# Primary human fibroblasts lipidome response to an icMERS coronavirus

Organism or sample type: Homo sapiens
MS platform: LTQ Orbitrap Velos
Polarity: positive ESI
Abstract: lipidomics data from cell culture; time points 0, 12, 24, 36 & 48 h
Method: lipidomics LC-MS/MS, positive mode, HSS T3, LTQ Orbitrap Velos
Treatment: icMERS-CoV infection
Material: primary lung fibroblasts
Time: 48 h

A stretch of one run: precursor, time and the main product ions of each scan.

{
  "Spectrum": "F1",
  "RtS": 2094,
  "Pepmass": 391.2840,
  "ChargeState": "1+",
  "peakList": [[373.3454, 4], [279.1695, 82], [261.1472, 11], [166.9557, 21], [148.9807, 100], [113.0596, 23], [71.1030, 11]]
}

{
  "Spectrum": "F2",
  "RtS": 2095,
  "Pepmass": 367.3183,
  "peakList": [[349.3424, 100], [331.3579, 52], [309.1429, 34], [191.1994, 34], [149.1043, 26], [137.0775, 15], [125.1518, 13], [123.1494, 15], [109.1499, 18], [95.0624, 10]]
}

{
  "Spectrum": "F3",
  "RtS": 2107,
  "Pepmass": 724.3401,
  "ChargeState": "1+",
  "peakList": [[706.6771, 60], [681.6693, 44], [679.6320, 33], [640.7055, 35], [626.7105, 100], [625.7096, 76], [599.5673, 57], [557.5139, 32], [389.4219, 62], [184.0486, 31]]
}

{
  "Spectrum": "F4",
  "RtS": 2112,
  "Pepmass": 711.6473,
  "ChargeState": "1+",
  "peakList": [[694.5480, 63], [693.6994, 100], [675.6741, 49], [665.4085, 69], [654.5484, 44], [653.6409, 44], [652.6379, 71], [617.9974, 72], [441.4747, 56], [440.3367, 74]]
}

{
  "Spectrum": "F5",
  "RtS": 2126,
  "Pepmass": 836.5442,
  "peakList": [[818.5721, 8], [778.4998, 16], [777.5206, 100], [749.7053, 15], [727.4035, 10], [726.3246, 12], [653.8192, 14], [651.6270, 90], [625.4970, 7], [492.4446, 8]]
}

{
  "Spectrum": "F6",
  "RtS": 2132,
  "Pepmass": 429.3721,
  "peakList": [[412.4041, 14], [411.4700, 100], [394.4745, 8], [383.4276, 9], [373.2903, 35], [359.2189, 14], [341.0722, 22], [319.0883, 17], [303.3000, 34], [175.1431, 14]]
}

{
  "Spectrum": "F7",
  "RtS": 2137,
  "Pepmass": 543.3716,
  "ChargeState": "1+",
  "peakList": [[526.4308, 88], [525.4280, 68], [508.3348, 100], [498.8832, 14], [496.4911, 17], [487.4734, 12], [485.3238, 39], [484.4590, 17], [483.7119, 18], [416.8992, 16]]
}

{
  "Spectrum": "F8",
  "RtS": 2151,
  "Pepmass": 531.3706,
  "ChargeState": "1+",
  "peakList": [[514.5327, 39], [513.6168, 100], [512.6058, 25], [496.4887, 46], [475.4434, 20], [473.5467, 15], [471.3214, 20], [457.4538, 15], [371.3929, 25], [331.2620, 16]]
}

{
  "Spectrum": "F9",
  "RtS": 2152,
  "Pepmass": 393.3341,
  "peakList": [[376.3958, 15], [375.3742, 100], [335.2561, 19], [333.3172, 11], [291.3568, 12], [281.1941, 12], [277.2624, 18], [150.9147, 23], [149.9269, 15], [123.0678, 12]]
}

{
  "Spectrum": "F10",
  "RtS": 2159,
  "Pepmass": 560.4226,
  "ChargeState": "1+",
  "peakList": [[543.5483, 45], [542.6733, 52], [541.5571, 24], [517.3951, 19], [515.5222, 47], [501.5006, 12], [499.8657, 19], [475.3167, 19], [473.4932, 100], [441.2731, 20]]
}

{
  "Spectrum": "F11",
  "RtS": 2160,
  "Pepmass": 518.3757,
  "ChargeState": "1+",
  "peakList": [[473.3170, 48], [417.2550, 100], [361.1922, 66]]
}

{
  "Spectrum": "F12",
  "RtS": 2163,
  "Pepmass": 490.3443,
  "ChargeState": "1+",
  "peakList": [[481.9956, 14], [481.1889, 66], [473.4899, 100], [472.5354, 47], [441.3769, 13], [434.3618, 18], [433.4641, 14], [416.2762, 12], [333.2893, 13], [168.9590, 12]]
}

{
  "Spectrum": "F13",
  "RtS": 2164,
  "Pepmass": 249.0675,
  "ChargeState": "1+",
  "peakList": [[231.1822, 19], [213.0550, 4], [176.1574, 10], [165.0194, 4], [161.1144, 22], [160.0820, 3], [147.0857, 2], [133.0567, 5], [132.0456, 100], [118.1100, 26]]
}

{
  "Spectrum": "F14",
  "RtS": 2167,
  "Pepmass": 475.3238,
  "peakList": [[475.3231, 25], [419.2613, 93], [418.2586, 28], [363.1986, 100], [362.1959, 67], [361.1921, 12], [307.1348, 3], [306.1316, 3]]
}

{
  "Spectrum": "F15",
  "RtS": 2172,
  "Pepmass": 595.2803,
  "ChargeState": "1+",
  "peakList": [[578.1333, 100], [576.9016, 12], [537.4306, 6], [535.4186, 4], [534.3723, 2], [322.1094, 37], [239.2001, 36], [221.2587, 5]]
}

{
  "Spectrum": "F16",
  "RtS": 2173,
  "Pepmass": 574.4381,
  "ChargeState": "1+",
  "peakList": [[557.5156, 59], [556.5807, 64], [555.7817, 20], [538.5313, 41], [529.5518, 36], [511.6991, 19], [473.7605, 18], [311.3146, 87], [301.2282, 100], [237.2736, 19]]
}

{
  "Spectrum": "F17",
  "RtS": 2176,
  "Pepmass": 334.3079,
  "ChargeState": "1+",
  "peakList": [[317.0753, 100], [298.3329, 31], [274.0960, 20], [264.2818, 26], [235.1801, 17], [193.2484, 28], [165.0085, 30], [139.1106, 42], [111.0862, 24], [109.0968, 33]]
}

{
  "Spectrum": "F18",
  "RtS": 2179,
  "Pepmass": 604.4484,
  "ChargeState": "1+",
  "peakList": [[588.5063, 18], [587.5737, 58], [586.4219, 100], [574.4967, 16], [546.5049, 16], [544.6852, 20], [531.7748, 16], [473.4156, 56], [321.1382, 17], [132.1058, 69]]
}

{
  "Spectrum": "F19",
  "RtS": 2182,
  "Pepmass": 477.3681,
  "peakList": [[460.4449, 46], [459.4680, 100], [421.4050, 45], [420.4478, 27], [403.2635, 11], [364.9734, 15], [364.2905, 13], [337.1720, 11], [193.2323, 13], [151.1481, 16]]
}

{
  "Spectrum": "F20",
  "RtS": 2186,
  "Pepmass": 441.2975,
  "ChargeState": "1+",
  "peakList": [[424.5168, 100], [422.7306, 40], [395.4800, 43], [385.3405, 22], [383.1465, 50], [381.3979, 72], [356.3607, 51], [315.2303, 93], [283.2572, 32], [269.2487, 43]]
}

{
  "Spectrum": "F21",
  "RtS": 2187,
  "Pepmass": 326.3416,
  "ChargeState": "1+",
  "peakList": [[309.3065, 42], [308.3124, 100], [298.3698, 44], [270.2380, 19], [266.1739, 24], [251.0970, 28], [234.2688, 18], [229.0415, 11], [200.0164, 12], [164.1772, 10]]
}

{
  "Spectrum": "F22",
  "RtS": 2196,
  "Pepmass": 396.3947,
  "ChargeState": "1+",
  "peakList": [[380.0975, 5], [379.3238, 25], [378.3732, 100], [338.4182, 12], [310.9808, 6], [282.2928, 5], [268.2779, 9], [192.0977, 7], [130.0162, 8], [111.0925, 9]]
}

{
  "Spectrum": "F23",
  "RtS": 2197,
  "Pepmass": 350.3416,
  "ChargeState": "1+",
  "peakList": [[333.3024, 40], [308.2912, 58], [305.3752, 54], [294.3011, 36], [248.1333, 28], [233.0698, 36], [176.1024, 38], [168.1964, 25], [121.0112, 29], [86.1164, 100]]
}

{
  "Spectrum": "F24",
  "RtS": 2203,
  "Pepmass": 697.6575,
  "peakList": [[680.7216, 10], [675.3734, 11], [638.5025, 10], [637.5850, 13], [600.6301, 9], [599.5557, 100], [577.6134, 26], [573.6190, 6], [361.2332, 7], [360.3819, 11]]
}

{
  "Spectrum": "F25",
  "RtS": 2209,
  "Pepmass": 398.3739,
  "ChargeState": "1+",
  "peakList": [[381.4609, 100], [380.4188, 57], [353.2932, 15], [299.3042, 24], [262.1141, 9], [212.1060, 13], [199.1928, 11], [128.0784, 55], [125.1130, 10], [111.0576, 26]]
}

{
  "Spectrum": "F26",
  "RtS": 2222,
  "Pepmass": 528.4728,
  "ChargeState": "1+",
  "peakList": [[511.4758, 77], [510.5275, 100], [493.5607, 28], [481.2645, 28], [473.4400, 23], [468.2401, 50], [465.3926, 48], [413.1834, 25], [402.1769, 27], [385.1775, 31]]
}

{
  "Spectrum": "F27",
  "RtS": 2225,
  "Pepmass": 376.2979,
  "peakList": [[318.1845, 80], [307.7309, 80], [297.8266, 85], [114.8972, 100]]
}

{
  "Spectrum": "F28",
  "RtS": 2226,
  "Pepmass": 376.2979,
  "peakList": [[359.2450, 73], [341.1441, 27], [331.0751, 100], [321.2518, 46], [320.2923, 61], [277.1726, 31], [239.2142, 40], [209.1088, 31], [190.2101, 39], [137.1786, 35]]
}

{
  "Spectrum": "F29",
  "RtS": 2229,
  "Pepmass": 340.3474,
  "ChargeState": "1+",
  "peakList": [[323.3546, 100], [322.3771, 21], [305.3447, 47], [304.3489, 14], [270.3027, 3], [269.3344, 3], [256.2821, 2], [227.2299, 3], [164.1467, 3], [150.1706, 3]]
}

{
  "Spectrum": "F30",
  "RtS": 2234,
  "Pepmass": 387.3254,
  "peakList": [[370.4223, 37], [369.3698, 39], [334.3481, 4], [331.3145, 5], [313.3021, 5], [253.2312, 4], [215.2121, 4], [201.0904, 100], [177.2085, 4], [173.2173, 5]]
}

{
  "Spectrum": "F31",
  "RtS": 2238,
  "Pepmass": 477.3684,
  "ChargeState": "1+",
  "peakList": [[460.4738, 26], [459.4090, 100], [458.5595, 6], [446.7614, 8], [441.3285, 11], [435.3627, 14], [421.4621, 10], [420.4076, 11], [389.3781, 9], [265.2297, 6]]
}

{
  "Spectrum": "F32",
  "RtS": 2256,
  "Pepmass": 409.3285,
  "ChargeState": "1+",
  "peakList": [[392.3577, 10], [391.3663, 100], [353.3272, 11], [349.2815, 11], [324.2493, 5], [193.1689, 5], [151.1201, 6], [137.1545, 6], [109.0755, 5], [95.0933, 5]]
}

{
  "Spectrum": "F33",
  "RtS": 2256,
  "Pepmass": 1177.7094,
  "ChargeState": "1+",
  "peakList": [[1177.7040, 7], [1159.6887, 3], [1133.7181, 10], [886.6116, 100], [885.6081, 43], [884.6050, 16], [724.5604, 2]]
}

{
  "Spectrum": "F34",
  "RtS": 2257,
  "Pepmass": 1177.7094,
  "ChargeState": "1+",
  "peakList": [[1159.7156, 4], [1133.9396, 3], [886.6939, 100], [885.7015, 43], [884.6737, 15]]
}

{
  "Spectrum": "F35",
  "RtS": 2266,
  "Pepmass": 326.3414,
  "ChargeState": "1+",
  "peakList": [[309.1463, 31], [308.2303, 100], [306.8058, 28], [294.1439, 26], [290.3288, 59], [283.9771, 30], [228.0446, 29], [169.2051, 21], [138.1739, 23], [83.0116, 21]]
}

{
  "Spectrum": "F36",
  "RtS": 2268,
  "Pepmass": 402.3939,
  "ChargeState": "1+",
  "peakList": [[385.3019, 81], [384.4053, 37], [358.3315, 9], [283.2998, 66], [139.1644, 10], [137.1655, 8], [115.0641, 100], [111.0182, 11], [97.0902, 12], [85.1220, 17]]
}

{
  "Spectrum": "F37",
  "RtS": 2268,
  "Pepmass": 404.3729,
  "peakList": [[286.2791, 80], [179.2084, 74], [154.8774, 84], [97.9706, 82], [94.0424, 100]]
}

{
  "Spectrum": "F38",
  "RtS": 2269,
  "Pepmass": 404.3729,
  "peakList": [[396.0381, 32], [387.4183, 100], [386.4262, 43], [329.2915, 21], [306.9196, 9], [195.1639, 10], [151.1973, 12], [149.0081, 11], [125.1198, 10], [116.9767, 8]]
}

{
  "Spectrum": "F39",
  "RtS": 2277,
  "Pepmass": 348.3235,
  "peakList": [[339.9256, 57], [330.1980, 100], [318.8052, 32], [304.0556, 18], [288.1485, 36], [285.2493, 54], [274.1965, 19], [234.0918, 23], [201.1732, 49], [154.1273, 19]]
}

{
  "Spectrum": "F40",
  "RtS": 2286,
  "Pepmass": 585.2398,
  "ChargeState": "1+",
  "peakList": [[568.7998, 2], [568.1398, 100], [566.8532, 6], [527.3568, 2], [340.0004, 21], [211.1517, 36]]
}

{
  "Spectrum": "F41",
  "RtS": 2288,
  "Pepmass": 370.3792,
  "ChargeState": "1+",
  "peakList": [[362.2542, 7], [355.0138, 35], [353.3683, 100], [326.3842, 26], [311.2364, 5], [268.2467, 15], [259.2123, 48], [241.1649, 12], [146.9723, 23], [128.9532, 20]]
}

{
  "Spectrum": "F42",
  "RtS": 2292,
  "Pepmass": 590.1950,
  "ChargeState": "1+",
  "peakList": [[583.1567, 10], [573.4846, 100], [572.5880, 78], [571.6450, 13], [552.6926, 11], [501.5747, 18], [489.5774, 11], [449.4427, 23], [423.2729, 26], [372.8619, 14]]
}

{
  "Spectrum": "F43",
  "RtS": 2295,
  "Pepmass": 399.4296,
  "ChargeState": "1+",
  "peakList": [[382.2369, 9], [381.3172, 32], [300.1530, 6], [299.1871, 100], [273.2626, 16], [255.1771, 97], [231.2923, 7], [199.1570, 17], [128.9666, 19], [110.9652, 5]]
}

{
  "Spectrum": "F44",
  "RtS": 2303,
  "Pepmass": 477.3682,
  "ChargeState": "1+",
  "peakList": [[460.3501, 38], [459.4479, 100], [432.4371, 23], [431.4798, 18], [419.4803, 7], [418.4954, 10], [417.3091, 8], [415.6800, 6], [275.1825, 7], [123.1397, 6]]
}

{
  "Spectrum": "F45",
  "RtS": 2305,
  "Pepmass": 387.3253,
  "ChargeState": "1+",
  "peakList": [[370.3432, 7], [369.3971, 24], [352.4215, 2], [343.0674, 2], [331.2738, 2], [326.8829, 4], [243.1854, 3], [219.2544, 9], [201.0908, 100], [173.0249, 11]]
}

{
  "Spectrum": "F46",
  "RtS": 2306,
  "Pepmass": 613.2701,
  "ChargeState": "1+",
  "peakList": [[596.7964, 24], [595.6345, 100], [592.0236, 16], [580.2724, 13], [566.6868, 11], [538.6625, 12], [358.1755, 25], [357.1630, 15], [356.2014, 24], [253.1688, 11]]
}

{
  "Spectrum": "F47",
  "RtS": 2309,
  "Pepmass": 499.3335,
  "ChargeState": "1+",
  "peakList": [[499.3333, 15], [443.2709, 100], [387.2081, 14]]
}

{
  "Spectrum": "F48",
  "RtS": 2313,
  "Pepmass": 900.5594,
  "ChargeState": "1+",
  "peakList": [[883.7075, 22], [882.8947, 72], [856.3907, 45], [840.5777, 36], [839.4495, 28], [815.7114, 100], [780.8490, 39], [715.7316, 47], [564.5363, 29], [183.9463, 24]]
}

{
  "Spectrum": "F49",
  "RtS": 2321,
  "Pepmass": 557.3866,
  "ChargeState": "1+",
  "peakList": [[549.5047, 13], [548.6947, 29], [540.5887, 100], [539.6019, 61], [538.7773, 14], [499.3816, 11], [497.3066, 26], [466.6930, 10], [349.2382, 11], [337.2530, 11]]
}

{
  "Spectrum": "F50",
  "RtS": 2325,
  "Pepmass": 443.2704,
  "peakList": [[426.4400, 12], [425.2315, 50], [416.4808, 4], [407.2907, 9], [398.3630, 6], [387.3050, 100], [347.3608, 6], [331.2007, 10], [233.1586, 8], [217.2448, 10]]
}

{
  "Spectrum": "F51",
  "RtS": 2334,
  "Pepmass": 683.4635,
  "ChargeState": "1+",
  "peakList": [[666.3560, 100], [638.7262, 6], [625.6804, 15], [563.6978, 19], [548.4844, 6], [503.6970, 7], [494.5723, 7], [492.5198, 6], [429.3352, 29], [291.3521, 6]]
}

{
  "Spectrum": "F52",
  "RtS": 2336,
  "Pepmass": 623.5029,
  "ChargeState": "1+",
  "peakList": [[605.4738, 11], [567.2444, 3], [565.4869, 2], [563.4485, 3], [361.3351, 2], [339.2628, 100], [337.3455, 18], [267.1311, 3], [201.1752, 3], [199.0738, 3]]
}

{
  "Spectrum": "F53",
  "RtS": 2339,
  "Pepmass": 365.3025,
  "peakList": [[365.3056, 100], [347.3322, 11], [203.0525, 8], [151.1103, 6], [123.1169, 8], [121.1014, 8], [111.1152, 6], [109.1006, 8], [97.1008, 7], [95.0852, 12]]
}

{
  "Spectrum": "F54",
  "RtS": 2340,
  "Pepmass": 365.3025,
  "peakList": [[356.2688, 7], [348.4167, 9], [347.4020, 100], [305.3624, 7], [287.3117, 9], [281.3287, 11], [277.2621, 7], [239.1311, 7], [97.1253, 8], [95.0422, 7]]
}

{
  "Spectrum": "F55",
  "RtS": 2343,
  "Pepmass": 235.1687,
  "peakList": [[219.1017, 3], [207.2445, 9], [189.2104, 9], [179.1155, 27], [163.0676, 3], [155.1492, 9], [151.1467, 7], [135.1369, 8], [118.1353, 100], [111.0752, 14]]
}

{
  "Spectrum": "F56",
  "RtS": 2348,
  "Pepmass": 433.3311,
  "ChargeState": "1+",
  "peakList": [[415.4773, 33], [307.2514, 44], [293.2241, 100], [289.2999, 29], [275.1736, 44], [167.0592, 17], [141.1813, 34], [127.0489, 52], [99.1129, 16], [85.1132, 35]]
}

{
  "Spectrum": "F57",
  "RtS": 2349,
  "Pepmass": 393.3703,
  "peakList": [[376.3520, 36], [375.3543, 100], [357.4264, 34], [333.2822, 18], [281.2177, 41], [277.2911, 29], [165.1140, 18], [151.0836, 26], [150.0617, 21], [148.9828, 20]]
}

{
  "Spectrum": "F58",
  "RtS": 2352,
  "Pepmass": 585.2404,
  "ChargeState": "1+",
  "peakList": [[568.4272, 100], [567.6275, 90], [549.4638, 15], [525.3903, 27], [522.7058, 15], [503.9852, 13], [500.6978, 15], [340.0645, 22], [311.3437, 17], [211.1104, 26]]
}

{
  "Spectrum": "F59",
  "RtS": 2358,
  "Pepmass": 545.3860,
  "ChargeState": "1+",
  "peakList": [[528.4750, 36], [527.6038, 100], [500.4406, 27], [499.4995, 11], [487.3834, 18], [485.5196, 18], [471.5426, 15], [310.1660, 13], [235.1104, 12], [184.0615, 10]]
}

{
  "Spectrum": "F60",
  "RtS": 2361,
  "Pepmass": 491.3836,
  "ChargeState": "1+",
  "peakList": [[483.0666, 34], [474.4555, 9], [473.4644, 100], [449.4915, 12], [435.3661, 15], [433.5158, 9], [377.2883, 8], [367.2297, 9], [363.3692, 9], [153.1897, 8]]
}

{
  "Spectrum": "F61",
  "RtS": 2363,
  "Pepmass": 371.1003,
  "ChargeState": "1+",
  "peakList": [[355.0694, 67], [352.3564, 6], [342.3716, 11], [325.3267, 5], [299.0600, 7], [285.0092, 100], [281.0504, 7], [268.9783, 4], [266.9985, 34], [149.0445, 5]]
}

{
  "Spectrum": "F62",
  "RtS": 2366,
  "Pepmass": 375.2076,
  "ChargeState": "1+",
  "peakList": [[359.0208, 25], [357.3094, 17], [320.2125, 5], [319.1657, 100], [270.2099, 3], [255.2161, 3], [247.0613, 3], [225.1335, 3], [135.0053, 2], [127.0523, 3]]
}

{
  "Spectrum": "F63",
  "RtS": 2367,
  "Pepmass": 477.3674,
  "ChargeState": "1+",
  "peakList": [[460.5331, 30], [459.5581, 100], [458.3711, 14], [433.4260, 9], [432.0776, 38], [419.0453, 9], [417.3243, 19], [359.6505, 7], [311.3118, 9], [123.1297, 8]]
}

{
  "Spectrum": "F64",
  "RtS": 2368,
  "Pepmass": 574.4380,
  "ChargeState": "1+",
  "peakList": [[557.6133, 46], [556.6251, 73], [517.6243, 69], [461.4045, 34], [340.3707, 73], [339.2143, 79], [314.3590, 97], [313.3539, 100], [286.3065, 34], [265.2764, 54]]
}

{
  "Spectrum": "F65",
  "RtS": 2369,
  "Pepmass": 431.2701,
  "peakList": [[431.2684, 11], [375.2075, 100], [319.1453, 15], [311.2934, 4], [210.9506, 2], [208.9530, 5], [149.0231, 7], [125.1323, 2], [98.9838, 13]]
}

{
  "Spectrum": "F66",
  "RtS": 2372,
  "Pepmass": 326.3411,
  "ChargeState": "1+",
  "peakList": [[308.9290, 8], [308.2657, 100], [291.0581, 10], [284.2874, 39], [267.2612, 18], [266.3081, 9], [242.1724, 16], [241.2048, 12], [152.9696, 17], [132.1021, 21]]
}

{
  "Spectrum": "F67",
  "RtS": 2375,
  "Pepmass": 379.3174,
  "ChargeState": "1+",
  "peakList": [[362.4290, 14], [361.4129, 100], [323.3092, 7], [309.3869, 12], [295.3466, 10], [281.3506, 10], [265.7027, 5], [225.1219, 12], [123.1111, 13], [95.1249, 6]]
}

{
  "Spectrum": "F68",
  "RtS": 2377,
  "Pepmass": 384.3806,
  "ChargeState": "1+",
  "peakList": [[367.4524, 75], [366.3516, 100], [349.2276, 9], [342.3721, 10], [327.3652, 7], [324.3892, 13], [323.4009, 30], [271.3122, 10], [183.1829, 9], [136.9924, 8]]
}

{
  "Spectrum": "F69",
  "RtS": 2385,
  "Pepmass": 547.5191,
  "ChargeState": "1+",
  "peakList": [[530.5827, 67], [529.5776, 4], [512.7970, 2], [227.1930, 30], [210.8670, 3], [210.1548, 100]]
}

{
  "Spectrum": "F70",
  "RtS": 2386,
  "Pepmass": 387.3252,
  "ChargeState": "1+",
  "peakList": [[370.2595, 4], [369.2576, 17], [331.3572, 5], [255.1292, 4], [243.2657, 3], [219.1465, 10], [217.0952, 5], [201.0457, 100], [187.1582, 4], [173.0733, 10]]
}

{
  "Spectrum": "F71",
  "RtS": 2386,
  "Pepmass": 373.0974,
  "peakList": [[357.0669, 100], [356.0699, 4], [341.0315, 3], [301.0559, 3], [287.0063, 57], [286.0081, 11], [285.0083, 10], [268.9952, 19], [266.9985, 3], [91.0560, 3]]
}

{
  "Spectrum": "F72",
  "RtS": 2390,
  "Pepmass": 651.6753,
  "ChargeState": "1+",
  "peakList": [[500.6843, 7], [363.1725, 21], [326.3415, 90], [319.1573, 7], [315.7137, 7], [307.1076, 16], [262.2483, 7], [185.0784, 16], [184.0732, 100], [159.0803, 8]]
}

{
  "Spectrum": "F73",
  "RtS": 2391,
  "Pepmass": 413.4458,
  "peakList": [[367.3351, 2], [302.1442, 12], [301.1405, 100], [275.9583, 2], [259.2386, 2], [242.1599, 2], [189.0156, 20], [171.0051, 9], [125.8528, 2], [111.0439, 2]]
}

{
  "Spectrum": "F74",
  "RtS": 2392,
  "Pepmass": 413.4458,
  "peakList": [[396.3737, 14], [395.3697, 100], [369.3211, 9], [367.3885, 19], [353.2924, 17], [302.1956, 8], [301.1449, 61], [269.2182, 17], [205.2123, 8], [128.9128, 9]]
}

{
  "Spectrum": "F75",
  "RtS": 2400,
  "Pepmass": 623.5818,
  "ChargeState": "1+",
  "peakList": [[606.6723, 6], [605.6328, 14], [567.4363, 4], [565.6147, 9], [547.7003, 47], [339.2960, 10], [337.3214, 10], [295.1553, 3], [286.2308, 100], [228.1828, 7]]
}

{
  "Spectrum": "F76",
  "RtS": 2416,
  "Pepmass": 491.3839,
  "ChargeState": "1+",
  "peakList": [[474.4262, 17], [473.4707, 100], [463.3549, 6], [459.4996, 6], [455.4773, 7], [433.2722, 15], [431.4311, 7], [403.4748, 8], [391.1913, 7], [270.2266, 7]]
}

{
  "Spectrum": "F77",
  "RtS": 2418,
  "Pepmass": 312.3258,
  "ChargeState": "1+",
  "peakList": [[294.2951, 100], [276.2977, 35], [271.2357, 12], [267.1200, 14], [254.8780, 8], [253.2377, 29], [239.0398, 29], [199.1807, 17], [172.0918, 7], [152.1747, 8]]
}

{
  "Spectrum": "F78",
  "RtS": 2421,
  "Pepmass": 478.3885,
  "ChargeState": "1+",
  "peakList": [[462.4928, 3], [461.5002, 11], [435.2621, 2], [434.3779, 100], [433.4710, 18], [421.3337, 3]]
}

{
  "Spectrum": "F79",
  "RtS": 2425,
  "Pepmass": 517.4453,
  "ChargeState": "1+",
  "peakList": [[502.4911, 10], [461.2781, 3], [406.1769, 2], [405.3510, 100], [363.4390, 13]]
}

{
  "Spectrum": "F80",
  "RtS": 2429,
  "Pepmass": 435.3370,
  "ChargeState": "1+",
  "peakList": [[417.4897, 100], [375.2887, 19], [294.2916, 21], [291.2790, 30], [277.2425, 46], [276.2947, 23], [142.1662, 33], [140.9829, 32], [128.1349, 20], [127.0600, 40]]
}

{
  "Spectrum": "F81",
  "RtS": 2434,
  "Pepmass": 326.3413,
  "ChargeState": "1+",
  "peakList": [[309.3338, 22], [308.2818, 100], [294.2857, 19], [267.2584, 52], [266.0711, 17], [251.0938, 34], [215.2201, 15], [202.0917, 17], [113.0723, 15], [85.0969, 51]]
}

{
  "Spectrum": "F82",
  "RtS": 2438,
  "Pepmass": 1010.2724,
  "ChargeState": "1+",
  "peakList": [[992.9577, 7], [980.6002, 3], [925.4268, 9], [828.7259, 3], [747.8422, 4], [654.3243, 78], [653.1794, 7], [636.3731, 100], [535.8066, 3], [340.0660, 15]]
}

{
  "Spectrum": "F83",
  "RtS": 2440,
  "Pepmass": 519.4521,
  "peakList": [[504.5452, 19], [503.7406, 9], [502.4649, 10], [501.5408, 43], [459.4609, 8], [447.5363, 13], [407.4616, 100], [406.4011, 43], [405.3632, 11], [365.4385, 17]]
}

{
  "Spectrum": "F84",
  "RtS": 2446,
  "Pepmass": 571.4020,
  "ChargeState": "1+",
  "peakList": [[563.1602, 36], [554.5731, 79], [553.4945, 100], [537.3722, 20], [513.4656, 62], [508.3952, 14], [495.0687, 31], [471.6915, 14], [453.4599, 14], [429.2700, 20]]
}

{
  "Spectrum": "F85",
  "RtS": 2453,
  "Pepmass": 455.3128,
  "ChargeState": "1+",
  "peakList": [[438.3994, 48], [437.3803, 100], [436.4745, 32], [413.4594, 27], [395.2643, 34], [338.9691, 14], [329.1937, 83], [315.2142, 92], [245.1365, 12], [175.0071, 20]]
}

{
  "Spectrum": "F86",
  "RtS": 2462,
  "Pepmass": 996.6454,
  "peakList": [[978.7944, 100], [895.8978, 19], [881.4195, 26], [834.8478, 26], [699.9189, 21], [654.8870, 17], [614.6070, 31], [554.3181, 17], [492.5218, 41], [425.7495, 20]]
}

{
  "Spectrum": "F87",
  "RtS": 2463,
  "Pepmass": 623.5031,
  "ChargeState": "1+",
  "peakList": [[606.5328, 20], [605.4865, 40], [563.5197, 24], [367.3629, 18], [339.3496, 36], [313.3197, 100], [239.2420, 18], [185.0768, 19], [173.0866, 14], [145.0832, 20]]
}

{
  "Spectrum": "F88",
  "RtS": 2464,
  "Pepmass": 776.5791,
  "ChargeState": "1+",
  "peakList": [[758.7260, 28], [689.5713, 4], [652.8326, 3], [591.6943, 17], [512.5209, 5], [184.0299, 100]]
}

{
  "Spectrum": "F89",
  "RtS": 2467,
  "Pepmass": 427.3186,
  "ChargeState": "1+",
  "peakList": [[409.3120, 45], [383.4121, 11], [315.3860, 15], [307.3210, 24], [287.3019, 26], [269.2085, 100], [217.0811, 24], [185.0647, 21], [129.0058, 17], [111.0594, 9]]
}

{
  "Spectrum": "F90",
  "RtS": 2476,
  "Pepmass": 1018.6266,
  "peakList": [[1000.6658, 2], [857.7382, 31], [856.6588, 100]]
}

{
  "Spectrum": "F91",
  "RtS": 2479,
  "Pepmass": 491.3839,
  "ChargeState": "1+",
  "peakList": [[483.0698, 13], [474.4221, 12], [473.5708, 100], [472.9653, 11], [455.1371, 12], [445.4309, 9], [431.3226, 27], [330.3879, 21], [263.2792, 10], [239.1994, 12]]
}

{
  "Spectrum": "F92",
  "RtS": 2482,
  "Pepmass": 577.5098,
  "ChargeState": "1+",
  "peakList": [[560.4663, 29], [559.5266, 46], [540.9025, 23], [502.6583, 29], [321.3574, 26], [265.2556, 100], [247.2122, 28], [238.2188, 74], [237.2935, 30], [135.0864, 37]]
}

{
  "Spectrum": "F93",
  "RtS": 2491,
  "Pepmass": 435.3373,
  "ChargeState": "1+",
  "peakList": [[322.8064, 28], [291.1962, 66], [290.1909, 100], [277.2243, 53], [276.1353, 57], [142.1218, 46], [141.1357, 55], [128.1071, 37], [127.0654, 48], [85.0666, 35]]
}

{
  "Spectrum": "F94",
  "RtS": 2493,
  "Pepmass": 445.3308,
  "peakList": [[437.1516, 8], [429.1398, 100], [428.4450, 19], [307.2214, 70], [305.2970, 8], [289.2392, 24], [287.1531, 10], [141.1298, 26], [139.0214, 33], [85.1089, 7]]
}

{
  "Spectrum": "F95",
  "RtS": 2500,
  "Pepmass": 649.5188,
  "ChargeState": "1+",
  "peakList": [[631.5699, 50], [591.7559, 15], [367.3511, 33], [339.3016, 100], [211.2177, 15], [201.2159, 17], [185.1019, 16], [183.1116, 15], [181.0966, 16], [173.1611, 15]]
}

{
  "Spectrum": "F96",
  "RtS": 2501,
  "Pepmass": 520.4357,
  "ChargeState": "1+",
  "peakList": [[503.5097, 100], [492.6522, 5], [463.6925, 9], [462.4110, 6], [461.2959, 5], [460.4164, 11], [433.5073, 8], [416.7728, 6], [374.2668, 11], [303.1866, 6]]
}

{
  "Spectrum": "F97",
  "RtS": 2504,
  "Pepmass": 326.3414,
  "peakList": [[308.2587, 100], [298.3257, 20], [290.2920, 24], [267.3113, 31], [266.0914, 15], [261.3009, 13], [251.0177, 94], [180.1233, 16], [174.8540, 20], [148.9298, 13]]
}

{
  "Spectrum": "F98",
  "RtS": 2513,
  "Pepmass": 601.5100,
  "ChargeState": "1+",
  "peakList": [[584.6484, 10], [583.6402, 9], [315.3054, 51], [314.3378, 100], [313.3327, 65], [271.3370, 7], [270.2837, 8], [241.2745, 4], [239.2228, 4], [204.1547, 5]]
}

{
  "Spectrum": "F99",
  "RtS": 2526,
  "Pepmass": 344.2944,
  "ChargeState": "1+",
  "peakList": [[329.0811, 17], [327.2644, 100], [316.3250, 5], [308.2752, 5], [284.1604, 2], [283.2414, 6], [223.1938, 4], [196.0028, 11], [186.0863, 7], [106.1273, 2]]
}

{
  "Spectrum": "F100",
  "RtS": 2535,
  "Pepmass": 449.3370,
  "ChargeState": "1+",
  "peakList": [[438.3216, 45], [433.1847, 42], [432.4366, 61], [391.3344, 42], [365.4370, 57], [361.4256, 48], [309.3222, 75], [308.2363, 100], [141.1581, 74], [123.1096, 47]]
}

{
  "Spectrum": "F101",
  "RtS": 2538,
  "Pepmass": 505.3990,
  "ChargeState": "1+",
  "peakList": [[497.0033, 8], [487.5070, 100], [469.5350, 7], [451.1188, 12], [447.1995, 8], [417.4702, 10], [389.4737, 7], [369.1825, 8], [319.6524, 6], [123.1328, 7]]
}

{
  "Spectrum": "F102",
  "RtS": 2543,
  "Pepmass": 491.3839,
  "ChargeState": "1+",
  "peakList": [[482.9331, 27], [474.5680, 9], [473.4930, 100], [459.4966, 14], [446.4939, 44], [433.4010, 13], [431.5035, 62], [417.4827, 11], [394.4510, 10], [125.0883, 12]]
}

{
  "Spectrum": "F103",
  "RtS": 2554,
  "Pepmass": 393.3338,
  "peakList": [[375.3662, 100], [357.3953, 17], [347.3769, 12], [323.3706, 12], [309.2916, 17], [291.3298, 11], [281.2503, 16], [239.1867, 12], [197.1107, 11], [150.9879, 13]]
}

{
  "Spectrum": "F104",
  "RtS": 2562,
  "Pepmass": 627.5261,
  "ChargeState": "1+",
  "peakList": [[609.3915, 3], [463.5362, 3], [345.4063, 3], [341.4130, 63], [340.3524, 100], [339.3700, 43], [271.2863, 4], [270.3253, 6], [204.2168, 3], [203.2261, 4]]
}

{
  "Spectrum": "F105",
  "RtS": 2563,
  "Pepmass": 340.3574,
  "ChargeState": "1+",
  "peakList": [[323.2658, 22], [322.3496, 100], [304.2999, 23], [297.2944, 17], [283.3483, 73], [268.0997, 12], [266.3069, 31], [136.0654, 28], [97.0357, 11], [96.0605, 16]]
}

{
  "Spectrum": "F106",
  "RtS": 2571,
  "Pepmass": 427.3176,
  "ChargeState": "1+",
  "peakList": [[408.7261, 10], [371.3358, 7], [367.3460, 10], [315.3692, 22], [287.2514, 19], [269.2537, 100], [203.1833, 8], [185.0897, 16], [129.0185, 16], [110.9891, 7]]
}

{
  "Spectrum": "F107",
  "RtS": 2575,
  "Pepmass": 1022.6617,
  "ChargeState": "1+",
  "peakList": [[1004.6945, 100], [963.7639, 13], [937.7857, 12], [930.7400, 14], [880.6190, 11], [842.9611, 45], [798.8904, 14], [550.6892, 14], [536.5860, 13], [518.5881, 36]]
}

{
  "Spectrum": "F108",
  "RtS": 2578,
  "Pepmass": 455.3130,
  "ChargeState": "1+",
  "peakList": [[438.4838, 100], [436.8259, 52], [427.3922, 21], [410.4769, 31], [399.3507, 17], [343.0273, 18], [329.3034, 30], [315.3036, 36], [183.2327, 20], [175.0385, 25]]
}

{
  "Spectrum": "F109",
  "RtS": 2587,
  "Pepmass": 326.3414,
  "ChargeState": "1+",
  "peakList": [[309.2888, 92], [308.2362, 100], [291.2090, 39], [284.1607, 30], [266.1899, 22], [256.2966, 42], [214.2034, 35], [186.1969, 41], [141.1667, 23], [132.9195, 26]]
}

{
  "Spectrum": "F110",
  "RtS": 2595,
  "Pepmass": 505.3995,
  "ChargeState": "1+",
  "peakList": [[489.3245, 14], [488.4982, 26], [487.4721, 100], [469.4605, 17], [449.4376, 10], [447.4364, 16], [445.4159, 10], [443.4252, 7], [297.2786, 7], [137.0376, 8]]
}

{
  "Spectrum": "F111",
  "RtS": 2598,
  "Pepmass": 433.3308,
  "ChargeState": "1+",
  "peakList": [[416.4373, 3], [307.1747, 25], [293.2738, 17], [289.1134, 100], [275.1044, 100], [148.9792, 56], [141.0801, 64], [127.0517, 51], [99.0465, 12], [85.0469, 32]]
}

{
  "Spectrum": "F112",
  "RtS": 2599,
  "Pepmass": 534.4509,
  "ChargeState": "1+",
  "peakList": [[517.5698, 54], [516.7639, 100], [499.3281, 19], [476.4777, 22], [474.5320, 25], [447.8977, 14], [434.2350, 10], [268.0918, 18], [181.1147, 11], [165.1534, 17]]
}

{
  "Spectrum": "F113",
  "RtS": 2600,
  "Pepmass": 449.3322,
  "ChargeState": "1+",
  "peakList": [[431.4260, 48], [309.1726, 100], [308.2800, 75], [307.2218, 16], [291.1646, 50], [290.1342, 27], [289.1277, 14], [142.0517, 46], [141.0670, 60], [85.0344, 29]]
}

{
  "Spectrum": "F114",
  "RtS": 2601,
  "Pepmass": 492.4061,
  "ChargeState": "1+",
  "peakList": [[474.8312, 3], [448.4738, 100], [446.7752, 5], [437.2712, 5]]
}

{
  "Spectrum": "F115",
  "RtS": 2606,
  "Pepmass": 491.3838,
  "peakList": [[482.7865, 12], [474.4809, 16], [473.5066, 100], [447.5233, 6], [446.2209, 42], [435.5138, 12], [431.5159, 45], [415.3759, 10], [391.4537, 11], [247.2961, 13]]
}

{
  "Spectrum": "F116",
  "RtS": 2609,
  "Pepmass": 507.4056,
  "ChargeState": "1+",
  "peakList": [[498.9842, 11], [489.5484, 100], [471.4106, 9], [461.6762, 16], [448.6718, 10], [447.4406, 29], [271.0349, 17], [253.0173, 22], [225.0644, 13], [179.1984, 10]]
}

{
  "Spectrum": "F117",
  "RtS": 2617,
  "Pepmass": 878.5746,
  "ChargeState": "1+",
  "peakList": [[861.3939, 30], [833.7271, 21], [827.5526, 16], [819.6460, 21], [791.6486, 100], [698.7602, 18], [633.0949, 16], [603.4164, 17], [463.1714, 18], [286.9378, 38]]
}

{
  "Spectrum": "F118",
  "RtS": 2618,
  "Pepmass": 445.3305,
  "peakList": [[429.1319, 100], [428.4528, 12], [427.3732, 56], [307.2262, 45], [305.2312, 13], [289.2834, 36], [287.1579, 25], [141.0376, 41], [139.0567, 65], [85.0653, 11]]
}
